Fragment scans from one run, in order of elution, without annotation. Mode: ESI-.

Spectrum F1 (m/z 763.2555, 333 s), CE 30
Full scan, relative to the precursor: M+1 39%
|Peak m/z|Relative|
|---|---|
|131.0487|0.11|
|175.0738|1.00|
|587.1834|0.16|

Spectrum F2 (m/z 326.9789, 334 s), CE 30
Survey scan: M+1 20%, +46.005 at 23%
|Peak m/z|Relative|
|---|---|
|70.0325|0.29|
|114.0239|0.58|
|148.0055|1.00|
|222.7746|0.18|
|222.9399|0.35|
|223.1669|0.35|
|225.0260|0.35|
|225.2557|0.71|
|227.0022|0.59|
|265.1344|0.51|

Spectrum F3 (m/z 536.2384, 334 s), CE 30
|Peak m/z|Relative|
|---|---|
|227.0916|0.78|
|374.7818|1.00|
|474.7208|0.34|

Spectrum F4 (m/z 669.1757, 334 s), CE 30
|Peak m/z|Relative|
|---|---|
|475.0838|0.06|
|587.1807|0.04|
|609.1420|0.06|
|609.1732|0.23|
|625.1393|1.00|
|625.1610|0.14|

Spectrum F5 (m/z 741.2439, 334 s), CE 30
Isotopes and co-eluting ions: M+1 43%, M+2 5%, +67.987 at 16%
|Peak m/z|Relative|
|---|---|
|126.0553|0.30|
|153.0627|0.15|
|587.1558|0.14|
|587.1802|1.00|
|587.1966|0.21|

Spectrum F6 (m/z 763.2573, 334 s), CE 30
|Peak m/z|Relative|
|---|---|
|153.0570|0.05|
|154.0639|0.10|
|175.0719|1.00|
|745.0577|0.17|
|745.0915|0.26|

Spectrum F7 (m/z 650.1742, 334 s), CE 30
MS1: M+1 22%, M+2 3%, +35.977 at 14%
|Peak m/z|Relative|
|---|---|
|61.9893|1.00|
|590.1928|0.28|
|650.1714|0.15|

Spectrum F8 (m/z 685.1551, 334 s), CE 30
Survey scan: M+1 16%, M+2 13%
|Peak m/z|Relative|
|---|---|
|587.1765|1.00|
|625.1330|0.04|

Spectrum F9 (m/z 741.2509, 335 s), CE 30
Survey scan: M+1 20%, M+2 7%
|Peak m/z|Relative|
|---|---|
|126.0548|0.04|
|153.0673|0.12|
|156.9907|0.10|
|587.1832|1.00|

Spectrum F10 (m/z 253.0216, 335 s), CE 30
|Peak m/z|Relative|
|---|---|
|109.0790|0.90|
|153.0639|1.00|

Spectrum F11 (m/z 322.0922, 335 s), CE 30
|Peak m/z|Relative|
|---|---|
|88.0408|1.00|

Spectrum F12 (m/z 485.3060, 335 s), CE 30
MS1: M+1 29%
|Peak m/z|Relative|
|---|---|
|228.1638|0.02|
|228.1744|0.04|
|441.3186|0.03|
|485.3037|1.00|

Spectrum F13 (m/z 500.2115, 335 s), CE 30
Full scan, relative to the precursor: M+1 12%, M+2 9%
|Peak m/z|Relative|
|---|---|
|385.1852|1.00|
|500.2067|0.73|

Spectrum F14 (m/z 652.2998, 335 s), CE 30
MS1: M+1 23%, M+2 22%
|Peak m/z|Relative|
|---|---|
|61.9888|0.22|
|587.1830|1.00|

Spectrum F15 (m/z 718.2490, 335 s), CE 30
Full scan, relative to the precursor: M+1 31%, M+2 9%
|Peak m/z|Relative|
|---|---|
|88.0408|0.04|
|130.0605|0.07|
|587.1507|0.03|
|587.1822|1.00|

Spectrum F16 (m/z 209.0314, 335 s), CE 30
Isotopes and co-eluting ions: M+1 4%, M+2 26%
|Peak m/z|Relative|
|---|---|
|57.0361|0.36|
|59.0148|1.00|
|61.9882|0.56|

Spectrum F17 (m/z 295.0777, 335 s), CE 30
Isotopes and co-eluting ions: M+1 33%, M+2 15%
|Peak m/z|Relative|
|---|---|
|59.0133|1.00|
|143.0248|0.52|

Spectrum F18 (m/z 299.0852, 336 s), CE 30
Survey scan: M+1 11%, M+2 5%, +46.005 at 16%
|Peak m/z|Relative|
|---|---|
|59.0136|0.03|
|88.0401|1.00|
|130.0616|0.08|

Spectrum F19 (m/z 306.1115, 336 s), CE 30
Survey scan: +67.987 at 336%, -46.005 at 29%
|Peak m/z|Relative|
|---|---|
|88.0399|1.00|

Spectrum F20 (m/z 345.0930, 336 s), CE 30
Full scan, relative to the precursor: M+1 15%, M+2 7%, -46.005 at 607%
|Peak m/z|Relative|
|---|---|
|59.0130|0.17|
|109.0776|0.70|
|220.8824|1.00|

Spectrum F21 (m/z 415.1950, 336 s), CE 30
|Peak m/z|Relative|
|---|---|
|61.9879|0.81|
|88.0432|0.83|
|113.0176|0.31|
|116.9547|0.48|
|153.0652|1.00|

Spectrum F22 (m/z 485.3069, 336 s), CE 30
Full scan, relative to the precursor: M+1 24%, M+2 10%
|Peak m/z|Relative|
|---|---|
|83.0097|0.04|
|88.0373|0.06|
|145.0998|0.06|
|228.1686|0.14|
|273.1526|0.10|
|286.1726|0.03|
|485.3124|1.00|

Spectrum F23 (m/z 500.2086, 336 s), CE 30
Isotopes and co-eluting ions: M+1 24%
|Peak m/z|Relative|
|---|---|
|385.1885|1.00|
|500.2077|0.79|

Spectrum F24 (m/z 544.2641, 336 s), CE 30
|Peak m/z|Relative|
|---|---|
|500.2411|1.00|
|500.2637|0.53|

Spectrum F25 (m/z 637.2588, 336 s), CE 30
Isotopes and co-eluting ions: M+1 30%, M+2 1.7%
|Peak m/z|Relative|
|---|---|
|637.2548|1.00|
|637.2868|0.12|

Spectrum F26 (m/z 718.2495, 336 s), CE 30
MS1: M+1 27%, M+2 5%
|Peak m/z|Relative|
|---|---|
|88.0401|0.04|
|130.0609|0.14|
|587.1837|1.00|

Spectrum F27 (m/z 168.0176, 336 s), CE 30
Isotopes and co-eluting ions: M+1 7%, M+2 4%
|Peak m/z|Relative|
|---|---|
|41.0147|1.00|

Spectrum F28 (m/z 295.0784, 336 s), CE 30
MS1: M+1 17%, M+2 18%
|Peak m/z|Relative|
|---|---|
|59.0119|0.34|
|188.8995|1.00|

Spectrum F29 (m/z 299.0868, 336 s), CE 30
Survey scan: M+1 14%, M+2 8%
|Peak m/z|Relative|
|---|---|
|88.0400|1.00|
|130.0622|0.07|

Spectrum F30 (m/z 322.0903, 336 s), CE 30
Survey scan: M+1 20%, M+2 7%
|Peak m/z|Relative|
|---|---|
|88.0397|1.00|

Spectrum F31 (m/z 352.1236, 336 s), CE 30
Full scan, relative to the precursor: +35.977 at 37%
|Peak m/z|Relative|
|---|---|
|55.0189|1.00|

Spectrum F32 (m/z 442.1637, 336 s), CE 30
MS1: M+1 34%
|Peak m/z|Relative|
|---|---|
|88.0429|0.35|
|101.0253|1.00|

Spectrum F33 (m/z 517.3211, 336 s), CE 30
|Peak m/z|Relative|
|---|---|
|277.1282|1.00|

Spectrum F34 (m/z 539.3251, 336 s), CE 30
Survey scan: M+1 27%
|Peak m/z|Relative|
|---|---|
|382.2540|0.03|
|539.3323|1.00|

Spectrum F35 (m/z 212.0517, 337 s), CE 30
|Peak m/z|Relative|
|---|---|
|88.0421|1.00|
|124.0297|0.53|
|168.0103|0.15|

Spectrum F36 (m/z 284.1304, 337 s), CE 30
|Peak m/z|Relative|
|---|---|
|88.0403|1.00|
|89.0409|0.14|

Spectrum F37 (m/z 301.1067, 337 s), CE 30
|Peak m/z|Relative|
|---|---|
|59.0151|0.16|
|88.0410|1.00|
|130.0571|0.97|

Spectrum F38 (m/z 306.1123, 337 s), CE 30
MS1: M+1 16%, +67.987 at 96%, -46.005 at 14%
|Peak m/z|Relative|
|---|---|
|88.0404|1.00|

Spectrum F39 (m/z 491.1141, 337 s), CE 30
|Peak m/z|Relative|
|---|---|
|88.0386|1.00|

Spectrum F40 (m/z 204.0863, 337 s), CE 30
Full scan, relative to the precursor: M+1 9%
|Peak m/z|Relative|
|---|---|
|60.9965|1.00|

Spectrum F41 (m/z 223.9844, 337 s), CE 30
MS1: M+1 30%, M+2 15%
|Peak m/z|Relative|
|---|---|
|88.0392|1.00|

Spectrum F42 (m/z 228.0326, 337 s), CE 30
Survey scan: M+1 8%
|Peak m/z|Relative|
|---|---|
|88.0404|1.00|

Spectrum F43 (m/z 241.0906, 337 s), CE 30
|Peak m/z|Relative|
|---|---|
|59.0141|0.11|
|98.9916|0.28|
|142.9787|1.00|

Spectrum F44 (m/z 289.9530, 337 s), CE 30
|Peak m/z|Relative|
|---|---|
|59.0119|0.16|
|141.0547|0.24|
|148.0022|1.00|

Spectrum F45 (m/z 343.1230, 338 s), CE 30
|Peak m/z|Relative|
|---|---|
|88.0425|0.15|
|199.0501|0.11|
|241.0864|1.00|

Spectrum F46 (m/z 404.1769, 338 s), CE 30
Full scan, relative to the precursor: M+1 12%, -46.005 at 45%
|Peak m/z|Relative|
|---|---|
|61.9891|0.09|
|88.0346|0.09|
|130.0615|0.24|
|298.1507|0.08|
|303.1301|0.57|
|316.1247|1.00|
|316.1371|0.12|
|360.1533|0.62|

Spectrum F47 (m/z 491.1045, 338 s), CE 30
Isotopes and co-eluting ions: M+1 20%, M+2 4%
|Peak m/z|Relative|
|---|---|
|60.9902|0.36|
|88.0415|0.43|
|130.0643|1.00|
|168.0098|0.36|
|473.1968|0.60|

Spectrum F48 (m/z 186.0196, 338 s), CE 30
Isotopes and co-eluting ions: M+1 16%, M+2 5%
|Peak m/z|Relative|
|---|---|
|99.0070|1.00|

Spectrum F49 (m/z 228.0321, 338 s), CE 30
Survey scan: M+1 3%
|Peak m/z|Relative|
|---|---|
|41.0166|0.04|
|88.0413|1.00|
|97.0303|0.09|

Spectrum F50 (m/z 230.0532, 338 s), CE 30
|Peak m/z|Relative|
|---|---|
|41.0149|0.25|
|60.9902|0.07|
|88.0400|1.00|

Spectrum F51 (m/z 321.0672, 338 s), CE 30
|Peak m/z|Relative|
|---|---|
|59.0141|0.07|
|88.0403|0.34|
|152.0319|1.00|

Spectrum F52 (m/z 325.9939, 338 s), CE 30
|Peak m/z|Relative|
|---|---|
|70.0289|1.00|
|127.0556|0.34|
|157.0620|0.75|

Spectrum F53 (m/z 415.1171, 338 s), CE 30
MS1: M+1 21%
|Peak m/z|Relative|
|---|---|
|61.9877|1.00|
|88.0422|0.39|
|130.0606|0.51|
|253.0740|0.36|

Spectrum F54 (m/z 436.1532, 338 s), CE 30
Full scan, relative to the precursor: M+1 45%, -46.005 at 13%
|Peak m/z|Relative|
|---|---|
|88.0445|0.39|
|130.0623|1.00|

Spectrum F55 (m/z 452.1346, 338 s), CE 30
|Peak m/z|Relative|
|---|---|
|130.0664|0.77|
|241.0903|0.98|
|283.1150|1.00|

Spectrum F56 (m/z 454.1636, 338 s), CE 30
|Peak m/z|Relative|
|---|---|
|88.0396|0.67|
|113.0244|0.35|
|130.0625|1.00|
|149.0429|0.33|
|179.0504|0.40|

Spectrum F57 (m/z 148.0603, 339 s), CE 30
|Peak m/z|Relative|
|---|---|
|88.0372|1.00|

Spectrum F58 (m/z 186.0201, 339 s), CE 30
|Peak m/z|Relative|
|---|---|
|138.9842|1.00|

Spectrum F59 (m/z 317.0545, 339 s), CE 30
|Peak m/z|Relative|
|---|---|
|59.0135|1.00|

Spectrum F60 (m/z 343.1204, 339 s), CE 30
|Peak m/z|Relative|
|---|---|
|59.0150|0.37|
|145.0997|0.43|
|199.0568|0.34|
|241.0830|0.37|
|283.2564|1.00|

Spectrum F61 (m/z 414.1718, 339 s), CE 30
|Peak m/z|Relative|
|---|---|
|114.0511|1.00|

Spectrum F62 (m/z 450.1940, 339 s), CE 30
|Peak m/z|Relative|
|---|---|
|127.0452|0.08|
|209.9696|0.08|
|432.1802|0.08|
|432.1978|0.08|
|450.1909|1.00|

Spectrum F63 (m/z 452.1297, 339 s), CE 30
|Peak m/z|Relative|
|---|---|
|99.0135|0.20|
|130.0618|0.30|
|241.0840|0.51|
|283.1242|1.00|

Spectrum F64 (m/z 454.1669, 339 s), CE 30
|Peak m/z|Relative|
|---|---|
|88.0427|0.20|
|113.0220|0.20|
|130.0638|0.79|
|179.0572|0.25|
|275.0786|1.00|

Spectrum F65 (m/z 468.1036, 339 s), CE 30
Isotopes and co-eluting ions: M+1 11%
|Peak m/z|Relative|
|---|---|
|130.0630|1.00|
|332.1580|0.10|
|424.2065|0.58|

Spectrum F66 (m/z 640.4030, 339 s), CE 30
|Peak m/z|Relative|
|---|---|
|596.3740|0.69|
|622.4073|0.17|
|640.4082|1.00|

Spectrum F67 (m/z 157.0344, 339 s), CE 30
|Peak m/z|Relative|
|---|---|
|59.0141|1.00|

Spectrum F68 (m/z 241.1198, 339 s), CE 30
|Peak m/z|Relative|
|---|---|
|59.0149|1.00|
|98.9911|0.52|
|142.9810|0.62|

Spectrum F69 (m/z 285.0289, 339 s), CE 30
|Peak m/z|Relative|
|---|---|
|80.9629|0.18|
|225.0057|1.00|

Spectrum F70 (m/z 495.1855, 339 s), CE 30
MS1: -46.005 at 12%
|Peak m/z|Relative|
|---|---|
|217.0904|0.14|
|250.1268|0.04|
|495.1860|1.00|

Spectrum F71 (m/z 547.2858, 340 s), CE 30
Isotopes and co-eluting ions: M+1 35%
|Peak m/z|Relative|
|---|---|
|114.0583|0.51|
|503.2540|0.24|
|547.2795|1.00|

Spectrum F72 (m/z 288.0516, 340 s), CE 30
|Peak m/z|Relative|
|---|---|
|135.0294|1.00|
|142.0880|0.89|

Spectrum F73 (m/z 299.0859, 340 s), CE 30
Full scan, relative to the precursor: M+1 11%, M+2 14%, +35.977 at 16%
|Peak m/z|Relative|
|---|---|
|78.9612|0.04|
|88.0405|1.00|
|130.0497|0.05|
|130.0605|0.03|
|130.0689|0.05|

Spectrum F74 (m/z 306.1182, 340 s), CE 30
|Peak m/z|Relative|
|---|---|
|88.0400|1.00|

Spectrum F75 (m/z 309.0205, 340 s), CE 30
|Peak m/z|Relative|
|---|---|
|75.0091|1.00|

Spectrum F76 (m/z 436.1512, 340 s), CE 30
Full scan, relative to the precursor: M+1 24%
|Peak m/z|Relative|
|---|---|
|130.0545|1.00|

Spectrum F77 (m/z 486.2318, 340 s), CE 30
|Peak m/z|Relative|
|---|---|
|241.0718|0.88|
|283.0980|0.76|
|486.2351|1.00|

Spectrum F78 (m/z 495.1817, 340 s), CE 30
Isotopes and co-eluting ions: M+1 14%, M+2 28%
|Peak m/z|Relative|
|---|---|
|495.1786|1.00|
|495.2236|0.36|
|495.2611|0.14|

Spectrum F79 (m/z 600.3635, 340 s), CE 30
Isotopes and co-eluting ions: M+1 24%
|Peak m/z|Relative|
|---|---|
|556.3479|0.98|
|570.3432|0.99|
|582.3431|1.00|

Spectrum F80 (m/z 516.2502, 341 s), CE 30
|Peak m/z|Relative|
|---|---|
|231.1467|0.12|
|243.1451|0.10|
|355.9872|0.15|
|472.2036|0.23|
|472.2985|0.74|
|472.3169|0.17|
|486.2159|0.09|
|486.2368|0.09|
|498.2465|0.22|
|516.2424|1.00|

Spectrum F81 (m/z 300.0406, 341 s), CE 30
|Peak m/z|Relative|
|---|---|
|59.0145|0.26|
|88.0411|0.63|
|97.0356|0.33|
|152.9869|0.62|
|164.9862|0.64|
|225.0161|1.00|

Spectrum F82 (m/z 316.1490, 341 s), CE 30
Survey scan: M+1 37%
|Peak m/z|Relative|
|---|---|
|83.0274|0.38|
|98.0227|0.41|
|157.1329|0.17|
|183.1205|0.38|
|256.2263|1.00|
|256.2401|0.22|
|281.1098|0.70|

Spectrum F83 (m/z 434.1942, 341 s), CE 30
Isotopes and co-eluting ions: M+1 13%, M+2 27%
|Peak m/z|Relative|
|---|---|
|273.9761|1.00|
|360.1534|0.23|

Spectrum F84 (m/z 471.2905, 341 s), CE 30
|Peak m/z|Relative|
|---|---|
|172.1128|0.03|
|471.2941|1.00|

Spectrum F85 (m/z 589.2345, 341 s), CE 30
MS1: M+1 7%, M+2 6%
|Peak m/z|Relative|
|---|---|
|589.2325|1.00|
|589.2743|0.04|
|589.2923|0.08|

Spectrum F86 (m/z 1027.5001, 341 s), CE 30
|Peak m/z|Relative|
|---|---|
|1027.4205|0.04|
|1027.4928|1.00|
|1027.5554|0.06|

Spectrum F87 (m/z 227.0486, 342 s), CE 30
|Peak m/z|Relative|
|---|---|
|109.0144|0.79|
|121.0309|1.00|
|128.0340|0.34|
|137.0081|0.71|
|146.0410|0.55|
|166.9812|0.39|

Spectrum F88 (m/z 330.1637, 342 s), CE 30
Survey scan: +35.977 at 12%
|Peak m/z|Relative|
|---|---|
|128.0348|1.00|
|130.0849|0.14|

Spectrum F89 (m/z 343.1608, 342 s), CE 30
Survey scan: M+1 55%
|Peak m/z|Relative|
|---|---|
|59.0129|0.09|
|233.0230|0.54|
|283.2692|1.00|

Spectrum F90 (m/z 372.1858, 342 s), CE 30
|Peak m/z|Relative|
|---|---|
|156.0398|0.67|
|187.1053|0.65|
|258.1508|0.65|
|271.1743|1.00|

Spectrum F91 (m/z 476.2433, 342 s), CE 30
|Peak m/z|Relative|
|---|---|
|59.0145|0.30|
|145.1064|0.12|
|287.1427|0.65|
|432.2163|1.00|
|476.2495|0.84|

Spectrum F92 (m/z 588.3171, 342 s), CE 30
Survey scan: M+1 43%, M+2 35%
|Peak m/z|Relative|
|---|---|
|588.1772|0.03|
|588.2130|0.05|
|588.3165|1.00|

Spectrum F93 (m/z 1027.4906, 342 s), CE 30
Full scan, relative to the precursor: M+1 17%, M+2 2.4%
|Peak m/z|Relative|
|---|---|
|141.0128|0.02|
|1027.5037|1.00|

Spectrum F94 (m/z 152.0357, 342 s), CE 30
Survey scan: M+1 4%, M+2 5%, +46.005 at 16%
|Peak m/z|Relative|
|---|---|
|41.0059|0.37|
|109.0173|1.00|
|124.0419|0.43|

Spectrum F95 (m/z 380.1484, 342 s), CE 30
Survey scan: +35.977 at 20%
|Peak m/z|Relative|
|---|---|
|59.0172|0.68|
|128.0347|1.00|

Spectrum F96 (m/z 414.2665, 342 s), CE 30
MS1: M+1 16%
|Peak m/z|Relative|
|---|---|
|61.9925|0.08|
|130.0887|0.89|
|143.1185|0.12|
|144.1149|0.75|
|226.1572|0.47|
|242.1791|0.73|
|370.2861|1.00|

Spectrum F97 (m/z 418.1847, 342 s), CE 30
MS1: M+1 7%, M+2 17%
|Peak m/z|Relative|
|---|---|
|388.1872|1.00|

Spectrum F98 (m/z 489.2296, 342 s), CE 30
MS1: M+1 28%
|Peak m/z|Relative|
|---|---|
|170.0606|0.12|
|301.1585|0.13|
|415.2004|0.19|
|445.2056|1.00|
|459.2218|0.20|
|489.2255|0.61|

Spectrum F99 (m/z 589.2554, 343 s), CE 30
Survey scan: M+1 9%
|Peak m/z|Relative|
|---|---|
|589.2477|1.00|
|589.3254|0.92|

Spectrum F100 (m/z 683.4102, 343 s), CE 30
|Peak m/z|Relative|
|---|---|
|653.3979|0.15|
|683.4062|1.00|

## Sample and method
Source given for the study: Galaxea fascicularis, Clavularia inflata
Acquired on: ABI Sciex 6600 TripleTOF
This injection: material: whole coral holobiont; treatment: control (27 °C); method: HILIC, negative mode; time: 72 h; chromatography: HILIC; ACQUITY UPLC BEH Amide (100 x 2.1mm,1.7um)
Data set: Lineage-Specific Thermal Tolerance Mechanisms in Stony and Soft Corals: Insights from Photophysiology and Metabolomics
